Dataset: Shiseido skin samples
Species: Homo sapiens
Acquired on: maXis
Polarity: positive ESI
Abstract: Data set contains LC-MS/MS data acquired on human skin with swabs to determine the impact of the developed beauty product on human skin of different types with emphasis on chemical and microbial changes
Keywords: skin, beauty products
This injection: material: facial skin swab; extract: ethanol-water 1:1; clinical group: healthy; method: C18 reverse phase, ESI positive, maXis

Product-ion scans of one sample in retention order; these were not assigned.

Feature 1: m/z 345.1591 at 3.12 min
137.0548:452,163.0791:834,175.0717:382,177.0872:448,181.0484:622,195.1039:429,203.1070:443,207.9773:429,209.0457:349,221.1170:999,235.1745:377,274.9856:434,278.9366:500,285.0440:339,286.1791:349,309.0992:400,310.2192:349,313.1416:358,327.2081:372,328.3737:415,329.1826:424,329.3727:339

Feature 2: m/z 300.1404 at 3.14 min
103.0740:262,117.0901:380,133.0901:365,157.0126:211,161.0657:277,182.0679:262,183.0780:440,189.0416:405,190.0915:591,195.1096:203,196.0917:260,207.0552:283,221.0734:274,233.0642:679,251.0805:999,252.0905:231,261.1640:243,264.1980:237,265.0919:208,278.1065:337,278.1291:311,297.2198:274

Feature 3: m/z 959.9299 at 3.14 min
205.0458:592,251.9025:873,289.0631:636,315.1259:807,374.8743:733,374.9228:725,379.1318:496,395.2162:999,425.0564:503,496.6926:503,513.0209:526,546.9616:518,565.9780:599,607.2137:533,671.2261:762,710.6293:755,727.1642:540,759.3981:585,766.9785:599,833.5908:540,906.4501:755,958.2612:503

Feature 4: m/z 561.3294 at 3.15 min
89.0596:204,102.9638:118,103.0763:999,107.0708:106,133.0878:706,147.1008:829,148.1024:108,177.1094:852,181.0478:118,191.1244:245,245.0709:145,247.1304:143,258.0411:140,277.8614:115,279.1897:152,283.1666:124,328.2118:109,329.1299:109,427.8354:147,536.1323:210,544.3519:114,559.1540:110

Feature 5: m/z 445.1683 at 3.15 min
155.1089:70,190.0612:68,202.0829:107,213.0875:69,227.0913:89,258.1534:65,287.2204:84,292.2012:69,309.1337:54,319.0520:51,337.0026:52,341.8718:75,365.1220:58,366.9881:52,370.0058:78,378.1125:67,379.1124:97,399.7842:80,404.2127:59,416.1799:53,425.2289:53,443.2353:999

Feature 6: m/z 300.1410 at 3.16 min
103.0741:716,181.0497:751,183.0740:609,183.1009:602,185.0686:475,195.0911:553,217.9456:404,224.0447:517,227.1498:404,233.0647:836,236.1076:524,245.1418:453,249.1555:560,251.0791:376,251.2981:411,252.0543:468,253.0833:184,256.1182:999,267.1501:376,279.9653:489

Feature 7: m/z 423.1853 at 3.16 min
127.0733:358,133.0845:767,135.0781:276,167.0688:999,177.1120:379,212.0994:242,235.0534:372,239.1445:269,240.9893:256,249.1123:256,261.0623:348,339.1367:324,344.1301:245,347.1157:266,355.1523:286,371.9564:327,387.1848:317,403.2309:338,405.1876:290,405.2393:406,415.2475:290,421.3022:365

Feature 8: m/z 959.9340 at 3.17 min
248.0597:999,340.1295:877,346.9261:825,359.2511:634,377.1820:634,420.4261:799,436.1300:600,498.2118:686,626.1176:843,665.3572:756,719.2680:573,773.6215:990,784.3934:929,789.2780:530,830.1146:860,842.0005:625,846.8195:703,851.7308:591,860.5020:530,877.4411:843,878.6381:617,923.0173:573

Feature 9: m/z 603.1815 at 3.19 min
87.0414:514,131.0740:658,133.0872:999,147.1012:514,175.1036:688,177.1092:520,211.0516:598,221.1384:598,283.1750:574,326.1466:712,331.0896:520,383.8127:550,428.3825:592,444.4257:760,453.1172:628,461.3072:514,473.1012:682,479.1919:807,525.5927:634,532.0244:520,544.1860:634,582.0338:550

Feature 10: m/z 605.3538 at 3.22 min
103.0736:999,104.0788:114,110.0732:117,133.0842:604,147.0983:741,177.1119:246,210.1371:131,221.1359:159,222.1385:205,279.1787:179,283.1789:122,284.1823:166,371.2244:115,382.1213:115,385.2542:128,414.7140:139,417.5036:147,485.2988:128,523.6622:175,562.3265:145,578.3877:125,603.2004:306

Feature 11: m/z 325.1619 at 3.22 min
149.0164:867,167.0218:641,187.0927:556,207.0544:744,234.1081:980,235.0607:726,244.1250:575,251.1772:613,276.0899:716,280.2283:613,299.0503:698,299.9091:792,300.9144:999,322.0714:170,322.6593:678,323.0739:584,323.1819:980

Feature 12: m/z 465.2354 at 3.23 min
120.0405:407,133.0873:592,137.0573:999,177.1127:432,209.0142:383,221.1409:470,261.0639:456,349.1631:422,349.1901:432,367.7988:412,368.9076:577,370.8789:441,371.0462:364,384.0991:446,385.2258:398,386.9074:597,396.3285:398,410.8557:446,411.1335:373,441.1307:466,448.8679:388,454.1384:451

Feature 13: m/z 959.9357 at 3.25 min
252.0995:544,285.0972:380,297.1067:567,327.1345:358,449.0933:530,489.2901:477,592.7106:462,603.9742:597,610.8546:812,621.2297:306,663.1312:448,675.6934:336,709.2145:574,732.0154:485,750.3508:999,781.3282:470,799.5675:962,836.7469:403,904.9717:306,916.9584:403,957.3740:313,957.9824:522

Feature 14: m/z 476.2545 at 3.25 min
89.0591:790,101.0612:400,123.0581:462,133.0854:826,134.0815:528,177.1109:733,200.0964:475,201.1115:391,221.1321:435,260.1408:493,328.0403:453,342.9293:457,346.2598:417,399.8510:395,401.1577:444,405.2087:444,415.3398:413,437.2426:706,440.6912:511,465.3029:488,474.2447:613,476.2595:999

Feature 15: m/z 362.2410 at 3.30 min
168.0012:214,169.9023:39,181.0487:207,217.1426:188,230.0881:222,243.1612:999,243.2177:164,247.0919:48,292.0608:288,296.2073:105,303.0015:203,317.0292:96,323.0262:209,335.1733:41,338.9020:153,347.1341:113,360.2608:227,362.2428:264

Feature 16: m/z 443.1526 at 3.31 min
89.0585:267,133.0854:374,151.0979:253,183.1052:285,205.0928:323,221.1310:229,229.0658:234,233.0830:999,233.1333:226,234.0832:326,241.1094:242,267.0244:285,273.8510:348,318.8860:350,328.1704:226,328.9117:261,337.0963:256,349.1888:269,370.1412:296,373.9375:237,400.1789:261,409.0005:272

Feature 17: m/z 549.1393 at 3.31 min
182.0467:182,190.1494:214,199.1336:469,215.1278:166,303.9848:184,310.9031:140,341.1260:142,353.1621:174,363.4232:146,390.1956:187,416.9605:184,448.4606:187,450.0450:174,453.2011:157,462.1543:212,477.0926:159,488.3228:999,489.3202:237,490.9510:136,500.1510:159,526.2189:159,547.1473:159

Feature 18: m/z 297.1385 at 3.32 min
105.0730:311,107.0465:399,133.0623:273,151.0382:798,177.0891:443,211.0759:314,225.0829:330,226.0925:258,237.0948:519,238.1024:330,241.0916:299,249.0851:286,251.1021:258,256.0380:264,261.1268:295,279.1353:999,280.0220:292,280.1393:521,286.0763:581,287.0350:289,295.0651:273,295.1689:299

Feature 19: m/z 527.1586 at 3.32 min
133.0861:919,151.0391:322,173.0783:346,177.1144:408,181.0480:643,189.0547:518,191.0716:322,207.0547:613,235.0632:267,258.0985:438,277.1072:285,290.9790:297,320.8832:310,366.1826:288,399.2481:267,450.2150:294,481.2773:359,517.8227:634,520.3001:999,520.3392:319,520.8196:463,524.6547:340

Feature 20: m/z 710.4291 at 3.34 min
103.0736:999,104.0777:88,117.0905:219,117.1245:93,131.0701:86,133.0862:594,147.0996:477,175.0923:280,177.1111:371,181.0488:96,182.0544:92,183.1237:111,245.0548:98,353.2250:108,371.2357:93,384.7965:116,496.7985:86,549.2895:87,614.8817:112,657.8790:91,693.4285:524,694.4429:243

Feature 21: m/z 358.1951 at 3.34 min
89.0584:503,103.0736:999,117.0909:98,133.0846:706,140.0941:89,147.1048:205,164.1027:159,166.0911:85,173.0973:186,175.0956:196,177.1126:398,191.1315:155,195.1121:258,202.9482:101,204.9635:80,210.1183:80,221.1369:139,222.1427:102,240.1490:73,283.1744:132,327.2058:102,339.0726:78

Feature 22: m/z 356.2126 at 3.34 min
89.0592:413,103.0746:792,103.1086:83,116.9172:99,117.0839:83,133.0868:999,144.0708:148,147.1008:396,148.1081:87,151.0845:135,165.1187:79,173.0927:88,177.1145:458,221.1362:427,265.1664:76,297.0254:83,299.8997:98,300.1422:108,303.2037:95,309.1751:119,323.1956:85,339.8878:88

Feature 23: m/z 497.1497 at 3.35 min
138.9925:325,151.0135:310,151.0370:810,152.0425:420,169.0525:511,185.0778:999,197.1140:242,221.1537:303,231.1731:329,275.0957:409,278.1042:314,313.0929:609,320.9134:344,382.1633:318,400.4171:424,405.6976:280,420.8454:469,426.8238:227,467.1035:235,472.7007:318,480.9738:390,484.9707:238

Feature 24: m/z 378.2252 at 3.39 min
87.0403:64,89.0593:410,90.0614:38,103.0739:999,103.1206:38,133.0849:556,134.0866:62,144.0734:38,147.0987:256,155.0963:45,177.1114:336,191.1273:117,195.1131:76,221.1346:177,231.1166:39,237.1660:42,243.1538:57,253.1585:59,265.1646:47,309.1890:87,327.2011:90,328.2097:54

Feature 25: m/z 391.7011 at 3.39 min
89.0573:384,103.0743:882,147.0968:290,200.0976:249,208.0622:256,241.1091:335,256.0833:284,271.0842:322,292.0732:290,316.8529:315,354.9868:249,359.1467:536,361.1648:404,362.8622:349,370.9791:284,371.8638:346,379.9196:328,380.7319:332,381.2080:342,381.7087:273,389.1964:999,390.1707:453

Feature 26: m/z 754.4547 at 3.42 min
131.0841:642,133.0066:615,145.0499:838,147.0999:812,217.0899:607,235.1522:589,283.1749:589,292.1404:535,304.1333:642,470.9208:847,478.1938:624,481.2382:598,495.6053:856,499.8510:615,500.5209:589,502.1577:856,514.0816:615,535.3185:972,585.9368:981,692.9620:999,737.4348:598,737.4938:544

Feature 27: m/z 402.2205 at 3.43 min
89.0592:806,89.0819:58,103.0749:999,104.0792:78,117.0925:84,133.0855:823,134.0861:184,147.0983:379,151.0799:82,155.0963:96,166.0873:137,169.0992:68,173.0939:126,177.1107:535,178.1083:68,188.1030:65,199.1254:154,209.1390:54,221.1350:97,283.1746:75,298.2007:56,399.7608:82

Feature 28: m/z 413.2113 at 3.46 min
101.0668:253,103.0707:628,133.0820:498,162.0690:253,163.0729:293,165.1296:312,177.1108:769,189.1608:360,217.0996:498,235.0779:293,249.1873:249,254.1494:434,296.1938:279,340.8531:416,354.8798:253,364.9306:293,380.9708:297,393.1194:338,402.1099:442,402.2460:390,411.2295:999,411.6756:286

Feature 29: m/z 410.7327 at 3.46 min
89.0585:467,103.0754:974,133.0837:883,188.0980:583,199.1214:720,207.1053:487,211.1369:482,219.1231:558,278.8637:507,298.0937:492,321.1173:441,351.8881:446,381.0697:573,382.9209:467,389.8931:527,391.8571:487,394.8407:441,402.2548:543,402.7301:999,403.2313:457,408.2112:629,409.2162:918

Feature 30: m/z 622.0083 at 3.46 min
200.1220:236,261.9504:288,274.9247:417,275.9120:291,289.9485:245,309.9481:317,321.1618:291,333.9355:302,350.8718:377,353.9480:250,354.3289:256,376.0868:239,398.8553:273,415.9756:411,418.8332:337,425.0877:288,455.9889:334,465.0765:343,526.1982:247,540.0092:999,558.0511:328,559.0317:403
